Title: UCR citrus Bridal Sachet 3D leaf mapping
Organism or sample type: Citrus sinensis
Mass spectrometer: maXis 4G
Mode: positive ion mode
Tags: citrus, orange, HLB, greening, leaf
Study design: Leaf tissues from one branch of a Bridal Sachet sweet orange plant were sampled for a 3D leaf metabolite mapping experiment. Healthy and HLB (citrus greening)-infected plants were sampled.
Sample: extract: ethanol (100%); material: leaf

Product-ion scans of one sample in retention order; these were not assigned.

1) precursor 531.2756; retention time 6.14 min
Large: 531.280	263.127	133.064	119.085
Small: 528.422	519.505	415.245	411.177	398.195	397.205	322.256	309.121	307.124	233.075	205.086	178.957	177.089	157.011	151.041	135.081	129.075	120.092	118.083	114.083	111.047	103.053	91.054	83.053

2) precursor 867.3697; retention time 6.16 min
Large: 455.166	454.173	453.166	437.200
Small: 825.104	726.536	714.390	711.170	659.039	631.092	626.368	551.153	545.380	499.176	486.481	477.106	467.088	462.283	456.174	453.284	452.891	438.193	437.149	427.226	412.750	369.187	359.973	346.011	344.848	288.915	273.189	273.106	211.134	155.010	133.095	124.978

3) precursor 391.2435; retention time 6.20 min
Large: 391.243	389.122	360.080	359.071
Small: 389.307	389.083	388.983	385.194	382.232	358.066	357.084	356.088	341.067	329.107	326.036	311.110	310.081	309.070	288.195	287.017	282.101	270.053	260.099	237.100	223.087	197.017	191.103	182.992	164.113	163.112	133.066	93.057

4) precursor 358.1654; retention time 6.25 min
Large: 356.315	352.987	339.232	335.217	335.027	333.217	317.213	307.116	306.036	301.170	301.069	297.080	297.045	295.077	286.034	277.150	257.183	255.873	253.943	253.057	237.118	228.211	228.060	225.043	209.011	207.059	205.072	183.052	177.928	177.011	157.020	156.038	151.113	142.999	109.100

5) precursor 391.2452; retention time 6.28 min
Large: 391.245	389.125
Small: 389.236	377.173	372.032	369.200	368.953	365.162	360.074	359.077	357.214	356.089	347.197	346.063	341.075	333.053	331.157	331.083	316.048	313.069	307.937	301.064	293.048	269.167	252.054	225.042	195.106	169.012	117.026

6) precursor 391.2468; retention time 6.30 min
Large: 391.243	389.125	359.080	358.113	331.083	299.088	185.917
Small: 375.095	372.268	348.106	347.182	341.060	332.327	328.071	327.358	326.080	313.072	283.054	259.920	256.091	233.114	169.032	162.961	162.202	135.041	91.038

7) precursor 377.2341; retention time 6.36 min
Large: 377.229	375.113
Small: 375.220	374.326	358.015	348.997	339.196	339.004	335.214	325.152	320.257	309.159	291.076	291.020	280.048	273.043	262.942	183.042	122.064	102.092

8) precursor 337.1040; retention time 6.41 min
Large: 337.107	335.215	277.133
Small: 308.073	301.100	290.067	276.964	266.020	261.048	259.036	255.062	252.939	239.173	220.759	204.883	194.988	157.013

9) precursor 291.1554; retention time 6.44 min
Large: 291.154
Small: 288.134	282.138	280.915	273.187	268.947	264.047	255.144	241.039	214.973	122.084

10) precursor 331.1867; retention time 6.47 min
Large: 331.190
Small: 298.110	285.044	269.181	264.910	254.003	238.050	222.018	189.080	186.012	181.074	178.055	133.101	132.986

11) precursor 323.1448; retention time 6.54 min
Large: 323.145	311.052	304.245	286.123	280.994	200.158	152.982
Small: 321.203	321.163	319.889	316.054	303.227	303.190	300.952	294.111	289.019	281.941	277.286	275.160	274.009	259.204	250.925	236.956	233.129	230.158	217.089	209.111	167.021	165.083	159.121	150.101	147.042	128.990	113.097	83.089

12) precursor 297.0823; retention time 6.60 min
Large: 285.034	284.039	283.032	282.045	281.052	267.004	225.042	209.012	199.065	160.955
Small: 281.337	278.030	277.222	271.116	268.995	268.044	247.001	227.027	226.048	113.966

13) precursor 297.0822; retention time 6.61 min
Large: 297.085	294.899	285.016	284.024	283.015	282.057	281.051	269.000	267.983	267.006	265.004	259.204	248.991	247.097	247.003	232.223	226.113	225.042	223.023	213.027	206.977	198.005	191.004	131.078
Small: 282.111	229.001	192.962	105.033

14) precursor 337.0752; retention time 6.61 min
Large: 337.075
Small: 321.079	319.156	316.139	299.065	283.031	255.160	229.030	228.044	226.064	225.061	223.006	218.174	194.983	188.024	97.065	95.053

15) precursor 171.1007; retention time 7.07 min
Large: 171.099
Small: 167.964	167.099	166.031	158.972	158.074	156.063	149.940	149.071	147.029	143.088	140.947	139.032	131.046	100.965

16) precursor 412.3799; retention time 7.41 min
Large: 412.379
Small: 410.252	409.272	406.749	403.439	382.921	381.857	365.920	356.323	355.183	354.021	338.942	332.076	327.767	319.900	313.279	312.295	288.960	287.151	283.143	272.256	256.235	255.230	233.027	227.111	193.943	141.012	134.063

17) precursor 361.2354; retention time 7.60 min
Large: 361.234
Small: 359.196	354.963	283.837	281.112	201.043	128.025

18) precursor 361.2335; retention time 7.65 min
Large: 361.236
Small: 333.907	326.086	322.189	312.148	299.893	295.973	287.024	278.219	271.122	269.047	264.198	263.159	228.996	205.096	186.045	181.106	173.992	173.136	163.078	105.035

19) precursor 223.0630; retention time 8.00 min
Large: 223.065	209.021	207.042	194.997	141.007

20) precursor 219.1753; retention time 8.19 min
Large: 214.945	212.822	212.150	206.946	201.160	200.973	193.158	192.166	191.179	187.091	185.100	181.102	175.968	174.875	174.029	171.946	169.009	163.151	161.129	159.007	152.031	151.111	150.048	145.098	144.975	138.134	137.130	135.113	127.089	121.103	119.087	107.085	105.070	98.961

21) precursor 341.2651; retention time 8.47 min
Large: 341.264
Small: 339.243	336.963	336.860	325.240	324.681	324.159	308.106	301.020	300.267	287.097	281.298	281.038	279.000	256.141	255.195	249.102	237.021	212.952	172.953	147.082	147.003	133.080	121.046

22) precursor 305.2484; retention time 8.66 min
Large: 305.250
Small: 293.971	276.876	246.064	241.162	241.116	203.145	197.145	189.124	177.164	167.100	161.129	155.052	149.133	149.053	147.116	135.118	135.079	129.037	121.100	119.086	109.050	107.054	94.064	93.075	81.068	80.059	74.932

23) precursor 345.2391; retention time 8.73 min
Large: 345.241
Small: 343.157	327.218	309.069	277.218	259.225	233.173	200.898	194.958

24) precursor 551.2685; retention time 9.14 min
Large: 551.266	549.251
Small: 549.180	534.260	533.262	523.281	522.255	521.250	509.279	506.273	495.280	494.258	491.176	479.240	476.220	464.218	463.213	461.235	460.229	449.232	449.204	445.200	435.252	435.212	435.183	433.207	421.239	420.237	419.235	408.235	407.227	405.196	391.202	377.183	227.079	133.971

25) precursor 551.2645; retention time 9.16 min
Large: 551.267	549.253
Small: 533.247	527.987	522.262	521.254	514.027	493.266	463.214	461.213	435.222	434.205	433.244	433.206	422.242	421.242	420.221	419.220	406.214	405.213	392.200	391.189	377.181	376.165

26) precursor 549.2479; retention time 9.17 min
Large: 549.250
Small: 539.501	533.262	523.272	522.258	522.222	521.253	494.261	493.250	477.201	475.224	463.209	461.165	451.137	449.222	448.218	447.222	435.254	434.209	433.240	433.203	432.190	430.198	420.223	420.183	419.229	419.181	406.230	406.198	405.216	393.211	391.188	378.189	376.175	302.126	287.103

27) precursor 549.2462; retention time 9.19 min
Large: 549.249
Small: 536.239	531.498	528.005	523.267	522.270	521.254	493.226	464.217	462.196	461.234	461.189	449.220	448.211	447.212	433.192	432.232	431.179	428.784	422.245	421.232	420.208	419.220	419.185	418.149	407.203	406.209	405.202	404.178	375.178	375.156	352.169	278.941	248.119	149.003	105.031

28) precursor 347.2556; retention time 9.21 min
Large: 347.260
Small: 334.857	302.008	194.923	100.051

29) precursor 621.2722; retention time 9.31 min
Large: 621.272
Small: 594.282	593.293	549.206	547.233	521.251	520.234	519.236	487.222	476.211	475.247	475.218	474.237	474.199	463.206	462.198	459.181	448.212	447.210	446.210	445.196	433.201	432.191	431.189	419.231	419.171	405.210	404.151	403.186	401.174	359.955	335.138	275.093	243.936	227.925	147.000

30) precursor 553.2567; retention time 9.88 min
Large: 553.258
Small: 551.267	539.976	523.708	510.153	490.073	421.194	419.207	419.175	399.213	398.196	317.930	307.911	301.239	236.901	168.034	122.937	120.088

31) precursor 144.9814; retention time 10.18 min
Large: 144.979	123.962	121.966
Small: 122.101	117.936	103.958

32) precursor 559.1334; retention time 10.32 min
Large: 559.131
Small: 556.386	543.837	542.260	535.937	503.687	490.202	474.792	443.989	423.096	417.315	416.029	399.253	392.826	375.011	373.093	373.064	372.097	360.033	356.073	301.057	300.274	299.060	298.064	269.000	266.979	227.034	224.005	223.065	200.040

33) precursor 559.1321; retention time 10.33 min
Large: 559.133
Small: 544.315	496.771	434.788	427.223	373.100	372.102	371.106	359.037	357.064	299.059	285.989	236.985	225.064	223.061	218.865	198.971

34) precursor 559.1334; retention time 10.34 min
Large: 559.133
Small: 388.204	375.105	374.096	373.103	372.106	371.097	358.084	357.065	356.073	301.062	300.058	299.059	267.997	227.037	225.060	224.063

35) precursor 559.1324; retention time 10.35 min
Large: 559.133
Small: 557.187	556.313	556.243	543.562	533.002	527.227	508.014	491.980	475.187	459.173	416.365	378.810	373.096	357.062	301.067	301.024	300.081	299.061	298.071	243.849	228.020	227.044	225.042	224.065	168.056	149.044

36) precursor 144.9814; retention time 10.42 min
Large: 144.983	123.962	121.966
Small: 131.955	74.935

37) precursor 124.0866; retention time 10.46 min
Large: 124.087
Small: 82.927

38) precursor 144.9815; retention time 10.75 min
Large: 144.980	121.966
Small: 131.961	85.043

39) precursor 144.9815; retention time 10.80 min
Large: 144.981	121.966
Small: 131.954	123.956	117.960	104.046	84.957

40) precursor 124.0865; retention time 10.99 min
Large: 124.086
Small: 115.964
